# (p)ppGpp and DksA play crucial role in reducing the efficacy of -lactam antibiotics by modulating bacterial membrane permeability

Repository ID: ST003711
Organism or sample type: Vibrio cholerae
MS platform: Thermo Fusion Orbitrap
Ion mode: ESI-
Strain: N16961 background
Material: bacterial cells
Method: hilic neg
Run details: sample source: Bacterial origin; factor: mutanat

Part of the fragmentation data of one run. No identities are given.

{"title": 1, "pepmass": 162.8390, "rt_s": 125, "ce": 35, "mz_values": [162.839, 119.111, 120.035, 62.965, 68.088], "intensity_values": [100, 22, 22, 20, 19]}

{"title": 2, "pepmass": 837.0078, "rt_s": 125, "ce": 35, "mz_values": [70.946, 140.975, 87.972, 142.973, 123.949, 195.975, 193.978, 125.946, 301.981, 72.943, 462.989, 89.969, 354.985, 409.986], "intensity_values": [100, 88, 74, 67, 59, 53, 53, 52, 42, 41, 41, 37, 34, 32]}

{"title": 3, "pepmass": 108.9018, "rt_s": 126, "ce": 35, "mz_values": [108.902, 100.120, 75.600, 61.361, 58.858], "intensity_values": [100, 20, 17, 16, 16]}

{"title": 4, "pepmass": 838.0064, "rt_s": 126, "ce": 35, "mz_values": [142.972, 70.946, 87.972, 72.943, 140.975, 123.949, 462.988, 195.976, 125.946, 89.969, 409.986, 445.987, 356.983, 427.653], "intensity_values": [100, 96, 73, 69, 62, 51, 51, 47, 46, 46, 40, 39, 33, 32]}

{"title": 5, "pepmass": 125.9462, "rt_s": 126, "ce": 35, "mz_values": [68.995, 75.928, 121.075, 68.993], "intensity_values": [100, 85, 84, 80]}

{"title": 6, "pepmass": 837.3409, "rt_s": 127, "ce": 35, "mz_values": [142.973, 140.975, 70.946, 87.972, 462.990, 72.943, 195.976, 123.949, 125.946, 89.969, 193.978, 464.986, 301.981, 409.986], "intensity_values": [100, 92, 90, 84, 66, 65, 59, 48, 43, 40, 39, 36, 32, 32]}

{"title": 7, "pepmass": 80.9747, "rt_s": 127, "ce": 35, "mz_values": [62.876, 65.664], "intensity_values": [100, 97]}

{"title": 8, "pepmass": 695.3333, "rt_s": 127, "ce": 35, "mz_values": [142.972, 140.976, 195.976, 87.972, 70.946, 193.978, 89.969, 125.946, 123.949, 72.943, 197.973, 464.986, 248.979, 144.969], "intensity_values": [100, 93, 66, 65, 58, 49, 41, 40, 38, 35, 31, 29, 28, 27]}

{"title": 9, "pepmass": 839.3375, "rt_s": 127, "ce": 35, "mz_values": [70.946, 142.972, 89.969, 140.976, 72.943, 87.972, 195.976, 411.981, 445.987, 125.946, 482.653, 481.989, 303.979, 301.982], "intensity_values": [100, 92, 82, 80, 71, 65, 55, 51, 50, 48, 46, 43, 43, 42]}

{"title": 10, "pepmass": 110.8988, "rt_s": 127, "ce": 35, "mz_values": [110.898, 52.072], "intensity_values": [100, 29]}

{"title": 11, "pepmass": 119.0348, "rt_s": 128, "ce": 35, "mz_values": [59.014], "intensity_values": [100]}

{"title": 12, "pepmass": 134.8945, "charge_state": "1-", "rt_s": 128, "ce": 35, "mz_values": [134.894, 99.925, 59.013, 79.929], "intensity_values": [100, 37, 5, 4]}

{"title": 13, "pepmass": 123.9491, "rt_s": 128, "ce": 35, "mz_values": [68.758, 88.446, 91.373, 60.578, 57.033, 102.022, 73.297, 55.183, 88.743, 100.365, 56.539, 74.157, 106.936, 56.296], "intensity_values": [100, 95, 93, 91, 89, 88, 88, 86, 86, 86, 85, 84, 82, 80]}

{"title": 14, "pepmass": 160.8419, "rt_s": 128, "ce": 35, "mz_values": [160.841, 99.008, 71.013, 150.932, 59.013, 106.902, 91.917, 93.957, 68.980], "intensity_values": [100, 51, 49, 19, 17, 16, 16, 16, 16]}

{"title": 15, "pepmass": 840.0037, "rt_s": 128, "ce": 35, "mz_values": [142.973, 72.943, 70.946, 87.972, 464.986, 140.975, 411.982, 89.969, 462.989, 144.969, 197.973, 125.946, 123.949, 195.975], "intensity_values": [100, 91, 79, 69, 66, 63, 57, 57, 55, 54, 52, 52, 51, 48]}

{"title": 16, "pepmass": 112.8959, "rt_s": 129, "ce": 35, "mz_values": [68.995, 98.889, 63.457, 68.795, 108.975, 52.570], "intensity_values": [100, 11, 11, 10, 10, 8]}

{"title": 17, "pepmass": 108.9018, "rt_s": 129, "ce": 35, "mz_values": [108.902, 66.899, 85.095, 87.123], "intensity_values": [100, 17, 15, 14]}

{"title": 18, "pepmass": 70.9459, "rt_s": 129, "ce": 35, "mz_values": [56.046, 52.893, 50.132, 62.591], "intensity_values": [100, 83, 82, 77]}

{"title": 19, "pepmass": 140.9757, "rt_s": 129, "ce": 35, "mz_values": [70.946, 59.013, 105.026, 126.936], "intensity_values": [100, 72, 14, 11]}

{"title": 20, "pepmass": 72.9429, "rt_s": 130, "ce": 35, "mz_values": [53.797, 65.645], "intensity_values": [100, 92]}

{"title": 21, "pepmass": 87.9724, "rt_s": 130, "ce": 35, "mz_values": [51.221, 50.180, 55.317, 55.541, 55.757], "intensity_values": [100, 99, 94, 93, 90]}

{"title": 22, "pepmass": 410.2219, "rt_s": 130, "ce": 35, "mz_values": [142.972, 70.946, 72.943, 140.975, 89.969, 87.972, 125.946, 123.948, 195.976, 144.969, 127.943, 193.979, 138.085, 228.738], "intensity_values": [100, 93, 81, 77, 77, 76, 66, 37, 34, 25, 22, 19, 16, 15]}

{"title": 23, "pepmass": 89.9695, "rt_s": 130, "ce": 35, "mz_values": [61.126, 85.060, 73.448, 77.825, 75.262, 72.080], "intensity_values": [100, 95, 92, 91, 90, 88]}

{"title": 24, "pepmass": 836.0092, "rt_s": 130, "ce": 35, "mz_values": [70.946, 140.975, 87.972, 142.972, 462.989, 72.943, 195.976, 123.949, 89.969, 407.988, 444.655, 193.978, 125.946, 480.657], "intensity_values": [100, 95, 80, 80, 62, 55, 46, 41, 40, 39, 39, 38, 37, 35]}

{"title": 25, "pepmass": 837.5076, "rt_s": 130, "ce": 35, "mz_values": [70.946, 140.975, 142.972, 87.972, 462.989, 195.976, 72.943, 409.985, 89.969, 463.653, 356.982, 125.946, 123.949, 193.979], "intensity_values": [100, 96, 89, 79, 72, 58, 54, 51, 45, 44, 42, 40, 40, 37]}

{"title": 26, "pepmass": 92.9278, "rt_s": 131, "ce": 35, "mz_values": [92.928, 79.567, 56.922, 69.779, 53.326], "intensity_values": [100, 49, 48, 44, 44]}

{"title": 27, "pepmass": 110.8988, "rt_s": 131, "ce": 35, "mz_values": [110.899, 75.008, 92.082], "intensity_values": [100, 41, 22]}

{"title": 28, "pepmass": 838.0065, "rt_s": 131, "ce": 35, "mz_values": [70.946, 142.972, 87.972, 140.975, 195.976, 125.946, 462.989, 89.969, 72.943, 409.985, 123.949, 481.323, 464.986, 410.984], "intensity_values": [100, 92, 84, 76, 62, 57, 57, 56, 55, 54, 46, 36, 35, 35]}

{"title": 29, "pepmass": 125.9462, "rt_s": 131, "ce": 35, "mz_values": [68.007, 68.995, 51.963, 71.076], "intensity_values": [100, 91, 82, 71]}

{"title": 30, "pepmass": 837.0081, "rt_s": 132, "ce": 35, "mz_values": [140.975, 70.946, 142.972, 87.972, 125.946, 462.989, 72.943, 123.949, 195.976, 89.969, 462.324, 408.987, 480.656, 407.988], "intensity_values": [100, 95, 83, 79, 45, 44, 44, 44, 43, 40, 33, 32, 31, 30]}

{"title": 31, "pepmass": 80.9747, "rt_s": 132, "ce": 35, "mz_values": [68.186, 74.247, 56.229], "intensity_values": [100, 99, 93]}

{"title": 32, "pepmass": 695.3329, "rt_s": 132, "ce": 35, "mz_values": [142.973, 140.975, 87.972, 195.975, 70.946, 89.969, 125.946, 123.949, 72.943, 248.979, 197.973, 462.988, 144.969, 463.987], "intensity_values": [100, 91, 62, 55, 52, 40, 38, 38, 36, 33, 32, 27, 25, 23]}

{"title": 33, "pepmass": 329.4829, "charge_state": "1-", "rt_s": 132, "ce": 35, "mz_values": [70.946, 87.972, 72.943, 89.969, 142.972, 140.975, 123.949, 125.946, 221.154, 236.105, 144.970, 191.057, 108.920, 167.183], "intensity_values": [100, 83, 75, 49, 43, 38, 34, 29, 26, 15, 10, 10, 10, 8]}

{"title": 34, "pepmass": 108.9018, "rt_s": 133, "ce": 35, "mz_values": [108.902, 56.956, 50.299, 102.085], "intensity_values": [100, 21, 18, 17]}

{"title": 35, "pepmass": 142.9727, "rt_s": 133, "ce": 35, "mz_values": [72.943, 70.946, 66.941, 103.895], "intensity_values": [100, 35, 21, 21]}

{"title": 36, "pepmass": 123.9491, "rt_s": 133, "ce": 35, "mz_values": [111.205, 92.900], "intensity_values": [100, 90]}

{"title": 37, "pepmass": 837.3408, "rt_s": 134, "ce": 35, "mz_values": [70.946, 142.973, 140.975, 87.972, 72.943, 89.969, 195.975, 462.990, 125.946, 444.655, 123.949, 355.984, 463.987, 409.985], "intensity_values": [100, 85, 83, 75, 56, 43, 42, 42, 38, 37, 33, 33, 32, 31]}

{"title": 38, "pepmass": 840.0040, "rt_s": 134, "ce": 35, "mz_values": [142.972, 70.946, 72.943, 464.985, 89.969, 87.972, 140.975, 125.946, 195.976, 144.969, 197.973, 447.318, 410.984, 248.979], "intensity_values": [100, 80, 76, 67, 61, 59, 49, 47, 45, 43, 37, 35, 32, 26]}

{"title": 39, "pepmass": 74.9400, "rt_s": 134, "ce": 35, "mz_values": [69.592, 73.018, 71.576, 69.786, 67.413, 52.735], "intensity_values": [100, 100, 100, 89, 85, 82]}

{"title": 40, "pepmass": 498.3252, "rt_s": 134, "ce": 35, "mz_values": [142.972, 140.975, 87.972, 195.976, 70.946, 72.943, 193.979, 123.949, 301.982, 125.946, 89.969, 197.973, 144.969, 246.983], "intensity_values": [100, 93, 71, 63, 53, 52, 49, 49, 40, 40, 39, 20, 20, 18]}

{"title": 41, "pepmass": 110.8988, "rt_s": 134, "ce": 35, "mz_values": [110.898, 75.008, 70.055, 55.921, 80.930], "intensity_values": [100, 20, 16, 16, 16]}

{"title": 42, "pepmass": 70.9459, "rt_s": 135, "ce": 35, "mz_values": [55.440, 66.983, 59.590], "intensity_values": [100, 93, 91]}

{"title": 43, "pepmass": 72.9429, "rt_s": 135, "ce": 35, "mz_values": [56.204, 55.966, 69.980, 57.118, 71.142, 62.022, 51.515, 54.282, 59.868, 58.052, 61.462, 62.884, 55.036, 67.808], "intensity_values": [100, 79, 75, 74, 74, 74, 72, 72, 71, 71, 71, 71, 71, 71]}

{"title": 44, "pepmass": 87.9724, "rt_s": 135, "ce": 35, "mz_values": [61.852, 67.088, 63.162, 77.197, 74.156], "intensity_values": [100, 96, 91, 85, 80]}

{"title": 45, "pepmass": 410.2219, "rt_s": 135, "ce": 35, "mz_values": [70.946, 87.972, 142.973, 72.943, 140.975, 89.969, 125.946, 123.949, 144.969, 195.976, 127.943, 193.979, 197.973, 86.118], "intensity_values": [100, 80, 76, 71, 62, 59, 44, 43, 26, 23, 22, 17, 13, 10]}

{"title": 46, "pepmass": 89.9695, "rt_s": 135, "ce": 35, "mz_values": [68.295, 79.802, 73.566, 73.161], "intensity_values": [100, 97, 90, 89]}

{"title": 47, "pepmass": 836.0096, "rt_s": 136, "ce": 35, "mz_values": [140.975, 87.972, 70.946, 142.972, 89.969, 123.949, 72.943, 407.989, 462.989, 195.976, 461.657, 408.988, 125.946, 301.982], "intensity_values": [100, 98, 93, 91, 55, 54, 49, 47, 44, 42, 41, 38, 35, 33]}

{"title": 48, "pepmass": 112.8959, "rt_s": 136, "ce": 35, "mz_values": [68.995, 76.983, 50.050, 62.968, 50.051], "intensity_values": [100, 5, 5, 5, 4]}

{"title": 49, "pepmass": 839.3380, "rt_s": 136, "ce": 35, "mz_values": [142.972, 87.972, 462.989, 140.975, 70.946, 356.982, 89.969, 195.976, 72.943, 409.986, 411.982, 125.946, 482.655, 445.321], "intensity_values": [100, 84, 77, 74, 70, 70, 68, 66, 64, 61, 61, 45, 41, 40]}

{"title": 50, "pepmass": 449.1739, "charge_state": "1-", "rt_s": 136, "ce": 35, "mz_values": [253.216, 299.003, 216.121, 72.931, 165.899, 58.919, 258.763, 180.019, 242.211, 198.908, 83.881], "intensity_values": [100, 72, 67, 67, 64, 64, 59, 59, 57, 56, 54]}

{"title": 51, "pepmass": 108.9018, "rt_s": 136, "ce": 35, "mz_values": [108.902, 106.174, 54.230, 51.783, 66.423, 65.490, 70.445, 100.140, 54.231, 62.075, 51.435, 75.063, 105.738, 66.449], "intensity_values": [100, 23, 20, 20, 20, 19, 19, 17, 17, 17, 17, 17, 16, 16]}

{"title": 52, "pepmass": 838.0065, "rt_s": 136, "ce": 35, "mz_values": [70.946, 140.975, 142.972, 87.972, 72.943, 89.969, 125.946, 462.989, 123.949, 193.979, 195.976, 356.983, 463.655, 409.985], "intensity_values": [100, 94, 90, 73, 66, 61, 54, 52, 50, 47, 42, 37, 36, 35]}

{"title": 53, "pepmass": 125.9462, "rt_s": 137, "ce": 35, "mz_values": [68.995, 117.022, 96.907, 80.955, 67.086], "intensity_values": [100, 67, 62, 57, 52]}

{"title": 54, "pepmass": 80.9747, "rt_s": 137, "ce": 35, "mz_values": [68.788, 78.521, 57.676, 71.450, 67.749, 52.966, 77.924, 55.203, 59.643, 54.762], "intensity_values": [100, 81, 77, 77, 74, 73, 71, 68, 67, 66]}

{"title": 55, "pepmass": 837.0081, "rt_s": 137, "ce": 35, "mz_values": [70.946, 142.973, 140.975, 87.972, 195.976, 193.979, 72.943, 89.969, 123.949, 462.988, 125.946, 356.982, 436.487, 355.984], "intensity_values": [100, 82, 76, 67, 49, 47, 47, 47, 41, 41, 40, 35, 31, 30]}

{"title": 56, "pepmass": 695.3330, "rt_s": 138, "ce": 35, "mz_values": [140.975, 142.972, 70.946, 195.976, 87.972, 89.969, 72.943, 193.979, 125.946, 123.949, 197.973, 248.979, 462.988, 301.982], "intensity_values": [100, 98, 65, 65, 61, 56, 45, 41, 39, 39, 33, 28, 27, 27]}

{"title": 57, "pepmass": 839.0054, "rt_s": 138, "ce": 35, "mz_values": [142.972, 140.975, 70.946, 87.972, 72.943, 409.984, 89.969, 195.976, 125.946, 197.972, 464.986, 193.979, 462.989, 427.654], "intensity_values": [100, 99, 92, 80, 75, 52, 51, 49, 48, 40, 40, 40, 36, 36]}

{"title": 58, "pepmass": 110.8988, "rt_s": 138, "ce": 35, "mz_values": [110.899, 75.008, 58.908, 68.043], "intensity_values": [100, 61, 30, 27]}

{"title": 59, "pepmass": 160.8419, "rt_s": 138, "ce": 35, "mz_values": [160.842, 71.013, 59.013, 86.008, 104.987, 151.070, 96.910], "intensity_values": [100, 46, 36, 28, 28, 28, 25]}

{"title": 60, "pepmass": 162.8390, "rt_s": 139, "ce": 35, "mz_values": [162.838, 131.901, 64.947, 94.430, 62.576, 67.476, 63.578], "intensity_values": [100, 35, 29, 29, 29, 26, 25]}
